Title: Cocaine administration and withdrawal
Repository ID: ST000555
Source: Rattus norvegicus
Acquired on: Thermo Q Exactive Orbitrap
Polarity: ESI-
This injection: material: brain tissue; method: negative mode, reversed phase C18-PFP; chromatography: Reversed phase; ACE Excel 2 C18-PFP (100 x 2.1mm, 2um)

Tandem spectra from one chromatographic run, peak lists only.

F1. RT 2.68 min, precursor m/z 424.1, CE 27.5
407.1;100
406.0;17
379.1;7
408.1;2
380.2;2
263.0;1

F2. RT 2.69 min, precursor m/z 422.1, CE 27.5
405.0;100
378.1;31
334.2;6
406.2;6
377.4;3
379.2;2
403.1;1

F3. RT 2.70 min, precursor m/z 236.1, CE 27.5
88.0;100
147.0;96
164.1;45
192.1;43
220.2;11
148.0;7
218.0;6
165.1;4
216.9;3
193.0;3
190.6;3
103.0;2
118.0;2
89.1;2
174.0;2
175.0;2
219.1;2
221.1;2
206.1;1
213.2;1

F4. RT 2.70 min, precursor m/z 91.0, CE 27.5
90.9;100
70.9;9
58.9;6
88.9;2

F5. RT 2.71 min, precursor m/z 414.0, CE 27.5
355.2;100
397.2;75
338.2;39
341.1;29
353.1;19
396.1;18
176.0;12
190.1;11
395.1;7
337.5;7
282.0;6
354.1;6
370.2;5
294.1;4
398.2;3
352.1;3
148.1;3
378.9;2
334.2;2
177.0;2
293.2;2
219.1;2

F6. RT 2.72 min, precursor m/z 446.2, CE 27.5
366.2;100
367.2;20
364.2;15
429.0;9
334.1;8
402.2;2
430.1;2
335.2;2
401.2;1
428.0;1

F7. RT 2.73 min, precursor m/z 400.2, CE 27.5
383.1;100
192.0;35
207.0;17
190.0;8

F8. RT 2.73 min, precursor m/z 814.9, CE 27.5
414.2;100
400.2;99
338.1;36
355.2;11
383.0;10
294.1;4
703.1;3
702.1;2
770.2;1
412.4;1

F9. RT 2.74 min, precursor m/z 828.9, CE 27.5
414.1;100
338.2;39
355.3;9
294.1;5
810.3;4
282.0;2
354.7;2
337.1;2
729.3;1
396.3;1
806.3;1
811.2;1

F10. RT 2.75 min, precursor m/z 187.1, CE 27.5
187.0;100
107.0;49
79.9;28
80.9;22
108.0;2
169.1;1
143.2;1
125.1;1

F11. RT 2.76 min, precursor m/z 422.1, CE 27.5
405.0;100
378.1;15
406.2;11
334.2;3
287.1;3

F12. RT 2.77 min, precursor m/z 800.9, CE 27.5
400.2;100
383.1;7
784.2;6
782.2;4
783.0;3
378.1;3
767.3;3
728.2;3
791.2;2
361.1;2
339.0;1
690.0;1
713.4;1
781.5;1
755.0;1
756.6;1
333.7;1

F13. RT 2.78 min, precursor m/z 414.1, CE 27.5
355.1;100
338.0;36
396.2;8
397.1;7
282.1;3
356.1;2
341.2;2
190.0;1
368.9;1

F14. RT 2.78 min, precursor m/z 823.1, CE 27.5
806.2;100
422.1;49
400.1;39
789.3;27
405.2;12
383.0;6
804.1;5
779.2;2
807.4;2
778.2;2
792.8;1
812.5;1
689.9;1

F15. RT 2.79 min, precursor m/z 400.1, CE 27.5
192.0;100
383.2;84
207.0;39
190.1;22
150.0;2
146.0;2

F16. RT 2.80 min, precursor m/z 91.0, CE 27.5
90.9;100
71.0;8
58.9;4
89.0;4

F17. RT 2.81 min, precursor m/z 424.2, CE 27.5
407.1;100
406.0;36
408.2;9
379.1;4
380.2;2
288.0;1

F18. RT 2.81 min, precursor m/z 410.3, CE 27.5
392.1;100
281.2;93
263.2;46
128.0;26
393.3;13
282.2;12
219.2;12
366.2;10
264.1;5
367.2;4
391.1;3
129.0;3
365.2;2
349.3;1
145.9;1
187.2;1
289.0;1
220.3;1

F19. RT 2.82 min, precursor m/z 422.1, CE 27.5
405.0;100
378.1;23
406.2;10
334.1;3
379.1;3
403.1;2
287.0;2
391.0;1

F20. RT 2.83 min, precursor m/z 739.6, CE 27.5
721.1;100
729.9;96
708.2;91
730.6;25
709.1;25
699.2;23
722.0;22
717.1;14
646.1;12
710.4;10
700.1;9
637.0;6
666.5;5
711.3;5
674.7;4
665.6;3
615.1;3
718.0;2
647.1;2
563.3;2
675.7;2
630.4;2

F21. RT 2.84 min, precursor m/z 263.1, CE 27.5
97.9;100
116.1;62
141.9;26
187.8;16
219.0;13
177.9;13
179.1;12
193.1;11
245.1;8
220.3;8
115.1;7
244.1;6
100.0;5
192.1;5
207.1;5
117.0;4
99.0;3
241.5;2
236.2;2
210.5;2
234.9;2
162.9;2

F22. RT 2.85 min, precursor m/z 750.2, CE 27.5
719.1;100
727.9;81
741.1;39
728.9;39
732.3;28
720.0;21
657.2;21
731.2;19
666.5;13
635.4;11
688.3;11
667.5;10
710.4;9
657.9;8
689.4;7
733.1;5
707.4;5
706.1;5
691.6;5
585.4;4
709.8;4
546.3;4

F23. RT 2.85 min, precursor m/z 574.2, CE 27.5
352.2;100
556.3;1

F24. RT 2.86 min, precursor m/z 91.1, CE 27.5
90.9;100
70.9;7
59.0;6
88.9;4

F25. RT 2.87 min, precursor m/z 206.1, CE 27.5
162.0;100
198.1;1

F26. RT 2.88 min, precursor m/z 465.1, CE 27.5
272.0;100
190.0;12
273.0;11
271.0;9
192.1;8
191.0;4
148.1;2
446.0;2
447.0;1
194.2;1
385.3;1

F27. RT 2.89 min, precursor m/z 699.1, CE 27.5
383.2;100
341.1;84
442.9;65
681.1;27
280.8;25
682.3;19
680.1;17
655.1;14
491.3;12
221.1;11
255.2;9
648.2;8
656.1;7
539.5;6
664.0;6
587.9;6
262.7;5
548.2;5
640.5;5
549.9;5
623.0;5
537.4;4

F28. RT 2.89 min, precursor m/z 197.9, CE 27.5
180.9;100
198.0;1
71.9;1

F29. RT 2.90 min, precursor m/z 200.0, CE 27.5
183.0;100
182.0;33
72.0;2
180.9;2

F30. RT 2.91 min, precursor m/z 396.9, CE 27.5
198.1;100
181.0;2

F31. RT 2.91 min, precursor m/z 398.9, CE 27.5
198.0;100
199.0;76
200.1;22
181.0;2

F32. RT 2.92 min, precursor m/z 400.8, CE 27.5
200.0;100
198.0;88
200.9;87
199.0;85
383.1;15
192.0;9
207.0;6
382.4;4
384.1;3
272.3;2
190.0;2
193.0;1
182.1;1

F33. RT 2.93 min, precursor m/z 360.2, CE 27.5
270.0;100
312.0;49
198.0;23
300.1;5
342.0;4
282.1;2
240.2;2

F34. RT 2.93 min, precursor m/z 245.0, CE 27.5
201.2;100

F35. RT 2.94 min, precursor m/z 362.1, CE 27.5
272.0;100
314.1;59
271.0;46
313.1;26
200.0;22
270.0;15
199.1;8
198.0;5
344.1;5
302.0;5
343.0;3
312.2;3
301.0;3
242.1;3
284.1;2
326.2;1
241.2;1

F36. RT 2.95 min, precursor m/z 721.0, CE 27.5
360.0;100
270.0;26
312.1;12
294.1;3
300.0;1
240.2;1

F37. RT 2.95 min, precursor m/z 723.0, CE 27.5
360.0;100
361.0;37
270.0;23
312.1;8
271.1;6
313.1;2
362.0;2
294.0;2
240.0;1

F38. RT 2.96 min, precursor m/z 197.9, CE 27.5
180.9;100
165.1;6
71.9;2
154.0;1
182.1;1

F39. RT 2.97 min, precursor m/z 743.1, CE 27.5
653.1;100
581.1;43
563.1;17
654.2;11
491.2;8
582.1;8
270.1;7
360.1;6
292.1;5
419.0;3
635.0;2
312.0;2
381.5;2
492.2;2
632.2;1
623.1;1
351.8;1

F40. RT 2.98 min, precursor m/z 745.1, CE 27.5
655.1;100
654.1;48
583.1;36
582.2;22
565.2;16
653.2;7
564.0;7
486.2;6
633.4;6
384.1;6
493.2;4
581.2;4
360.0;4
634.2;3
456.0;3
270.0;3
492.1;2
727.2;2
625.0;2
362.1;2
611.4;2
292.0;2

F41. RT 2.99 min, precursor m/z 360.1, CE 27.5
270.0;100
312.1;35
198.1;23
324.0;7
341.9;7
300.0;5
282.1;3
240.1;1

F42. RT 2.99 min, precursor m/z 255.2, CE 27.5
240.0;100
212.0;33
241.1;16
255.1;9
211.1;6
213.1;5
181.1;1
74.0;1
237.1;1
193.2;1

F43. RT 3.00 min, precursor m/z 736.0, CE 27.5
360.2;100
270.0;19
624.3;9
312.0;8
625.4;3
294.0;2
282.1;2
342.0;2
324.1;2
377.2;1
299.9;1

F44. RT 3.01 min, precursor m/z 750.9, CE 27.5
375.1;100
255.1;35
631.0;2

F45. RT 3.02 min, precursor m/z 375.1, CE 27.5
255.1;100
241.1;3
257.1;1
256.1;1

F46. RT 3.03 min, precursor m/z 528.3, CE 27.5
366.2;100
334.2;31
367.1;18
335.2;7
390.1;6
348.2;3
408.1;3
510.2;2
438.4;2
346.1;2
302.1;2
349.2;1
290.1;1
496.3;1

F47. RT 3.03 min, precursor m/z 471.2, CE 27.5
309.1;100
233.1;7
277.1;4
333.2;3
279.1;2
351.1;2
310.2;2
265.2;1
454.1;1
391.3;1

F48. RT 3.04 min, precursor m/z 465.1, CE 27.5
272.0;100
271.0;12
190.1;11
273.1;10
192.1;8
191.2;6
446.2;2
405.1;2
148.0;2
385.4;2
447.0;1
448.2;1
384.0;1
194.2;1

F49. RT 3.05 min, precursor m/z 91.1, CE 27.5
90.9;100
71.0;7
59.0;5
88.9;4

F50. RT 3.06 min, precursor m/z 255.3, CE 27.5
212.0;100
240.0;84
236.9;37
255.3;26
210.3;15
211.1;14
238.0;12
131.9;9
213.2;7
223.9;7
130.9;6
226.2;6
181.9;5
241.3;5
197.1;4
225.1;4
184.0;3
178.9;3
228.2;3
194.2;3
180.9;3
204.3;3

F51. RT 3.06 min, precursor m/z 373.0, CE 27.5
241.1;100
255.1;70
283.1;26
285.1;25
243.1;20
257.0;9
355.2;6
326.8;5
329.1;3
313.1;3
328.2;2
344.0;2
354.1;2
238.2;2
342.9;1
309.8;1
299.0;1
269.1;1
258.1;1
170.1;1
149.1;1

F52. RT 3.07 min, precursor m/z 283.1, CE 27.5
265.1;100
255.0;21
266.1;15
241.1;8
240.1;5
256.1;2
238.1;2
268.1;2
242.1;2

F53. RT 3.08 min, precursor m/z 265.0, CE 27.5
194.0;100
205.9;13
195.0;9
223.1;4
152.0;4
237.0;2
207.1;1
265.2;1
231.2;1

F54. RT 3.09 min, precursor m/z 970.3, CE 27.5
952.2;100
953.0;49
786.1;33
737.2;31
777.1;10
738.0;7
961.0;7
349.3;6
953.8;6
786.9;6
746.0;4
778.1;3
802.5;2
795.3;2
925.9;2
747.0;2
768.5;2
691.3;1
830.6;1
787.6;1
673.0;1
939.3;1

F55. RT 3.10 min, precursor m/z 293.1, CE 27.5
249.2;100
250.1;8
213.2;1

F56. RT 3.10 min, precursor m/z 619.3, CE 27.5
575.3;100
601.2;26
448.4;23
576.3;22
504.5;17
409.3;17
505.4;16
602.1;14
226.1;13
208.1;12
210.9;11
357.3;11
470.3;11
397.3;11
340.2;10
449.2;9
454.3;8
600.1;7
609.2;6
293.3;5
558.1;5
335.2;5

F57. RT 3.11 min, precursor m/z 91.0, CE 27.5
90.9;100
70.9;9
59.0;4
88.9;3

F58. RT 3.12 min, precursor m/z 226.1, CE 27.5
180.9;100
182.0;41
183.1;5
83.1;2
125.1;2
198.1;2
207.1;1

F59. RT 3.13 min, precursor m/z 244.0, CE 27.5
226.9;100
225.9;8
227.9;1

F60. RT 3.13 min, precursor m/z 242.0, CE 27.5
224.9;100
226.0;2

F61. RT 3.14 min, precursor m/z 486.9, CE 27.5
241.9;100
244.1;88
243.2;15
225.0;7
227.0;6

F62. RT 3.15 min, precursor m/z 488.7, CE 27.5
243.9;100
242.0;69
245.0;68
243.0;64
227.0;5
225.0;3
228.0;3
408.2;3
226.0;2
265.2;2
470.1;2

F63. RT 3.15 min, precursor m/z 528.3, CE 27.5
366.2;100
334.1;29
367.3;13
508.9;8
300.1;6
335.2;5
390.2;4
510.0;4
358.2;3
244.0;2
510.9;2
496.3;2
301.2;2
453.2;1
348.2;1
259.0;1
493.2;1
257.9;1
346.2;1
302.1;1
